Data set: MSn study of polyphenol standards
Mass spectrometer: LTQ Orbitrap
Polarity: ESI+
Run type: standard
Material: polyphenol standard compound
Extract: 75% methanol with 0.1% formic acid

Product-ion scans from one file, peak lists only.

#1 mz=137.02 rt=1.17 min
strong [> 20 %]: 68.9970 / 81.0334 / 108.0205 / 109.0283
weak [≤ 20 %]: 53.0384 / 93.0334

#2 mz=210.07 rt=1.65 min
strong [> 20 %]: 108.0205 / 153.0700 / 154.0777 / 181.0649 / 182.0726 / 183.0804 / 210.0677
weak [≤ 20 %]: 100.9140 / 104.0081 / 109.0282 / 129.0333 / 155.0855 / 165.0701 / 192.0579

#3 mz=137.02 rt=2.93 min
strong [> 20 %]: 68.9969 / 81.0333 / 108.0205 / 109.0283
weak [≤ 20 %]: 53.0382 / 93.0333

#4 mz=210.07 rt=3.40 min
strong [> 20 %]: 108.0205 / 153.0699 / 154.0778 / 181.0649 / 182.0730 / 183.0808 / 210.0677
weak [≤ 20 %]: 109.0284 / 129.0334 / 155.0854 / 165.0701 / 192.0571 / 193.0657 / 194.0261

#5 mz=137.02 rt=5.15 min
strong [> 20 %]: 68.9970 / 81.0334 / 109.0283
weak [≤ 20 %]: 53.0384 / 93.0334

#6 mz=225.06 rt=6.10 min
strong [> 20 %]: 103.0541 / 123.0076 / 197.0597
weak [≤ 20 %]: 93.9152 / 104.8629 / 105.0333 / 114.0305 / 115.0979 / 129.0695 / 131.1683 / 141.0696 / 145.8636 / 169.0648 / 199.0619

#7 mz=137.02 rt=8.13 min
strong [> 20 %]: 68.9968 / 81.0332 / 108.0203 / 109.0281
weak [≤ 20 %]: 53.0383 / 93.0332

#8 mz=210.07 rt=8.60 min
strong [> 20 %]: 108.0205 / 153.0699 / 154.0777 / 181.0649 / 182.0727 / 183.0804 / 210.0678
weak [≤ 20 %]: 109.0283 / 129.0341 / 130.1698 / 155.0856 / 165.0702 / 192.0558 / 198.9357

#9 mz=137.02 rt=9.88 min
strong [> 20 %]: 68.9970 / 81.0334 / 108.0206 / 109.0284
weak [≤ 20 %]: 53.0384 / 93.0335 / 111.0440

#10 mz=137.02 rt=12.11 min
strong [> 20 %]: 68.9970 / 81.0334 / 109.0284
weak [≤ 20 %]: 53.0384 / 93.0334

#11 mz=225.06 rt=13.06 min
strong [> 20 %]: 103.0541 / 123.0077 / 197.0595
weak [≤ 20 %]: 57.0300 / 79.8783 / 80.0640 / 87.0155 / 113.9613 / 137.0273 / 141.0698 / 159.0157 / 169.0649 / 199.0793 / 207.7650

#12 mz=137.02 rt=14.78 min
strong [> 20 %]: 68.9970 / 81.0334 / 108.0205 / 109.0283
weak [≤ 20 %]: 53.0384 / 93.0334

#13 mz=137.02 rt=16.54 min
strong [> 20 %]: 68.9970 / 81.0334 / 108.0206 / 109.0283
weak [≤ 20 %]: 53.0384 / 93.0334

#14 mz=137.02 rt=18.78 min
strong [> 20 %]: 68.9970 / 81.0333 / 109.0283
weak [≤ 20 %]: 53.0383 / 93.0334

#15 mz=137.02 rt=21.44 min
strong [> 20 %]: 68.9970 / 81.0333 / 108.0204 / 109.0283
weak [≤ 20 %]: 53.0383 / 93.0334

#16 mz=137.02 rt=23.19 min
strong [> 20 %]: 68.9969 / 81.0333 / 108.0204 / 109.0282
weak [≤ 20 %]: 53.0384 / 93.0332

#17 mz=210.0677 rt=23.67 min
strong [> 20 %]: 108.0204 / 153.0698 / 154.0776 / 181.0648 / 182.0726 / 183.0804 / 210.0677
weak [≤ 20 %]: 79.0933 / 96.8814 / 103.9544 / 109.0281 / 155.0852 / 165.0697 / 199.0925

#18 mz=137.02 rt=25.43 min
strong [> 20 %]: 81.0333 / 109.0282
weak [≤ 20 %]: 53.0383 / 68.9969 / 93.0332

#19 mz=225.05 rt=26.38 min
strong [> 20 %]: 103.0540 / 123.0076 / 197.0598
weak [≤ 20 %]: 81.9222 / 91.8776 / 94.9832 / 101.8701 / 105.0337 / 118.0889 / 134.1171 / 141.0693 / 156.8461 / 169.0651 / 199.0937
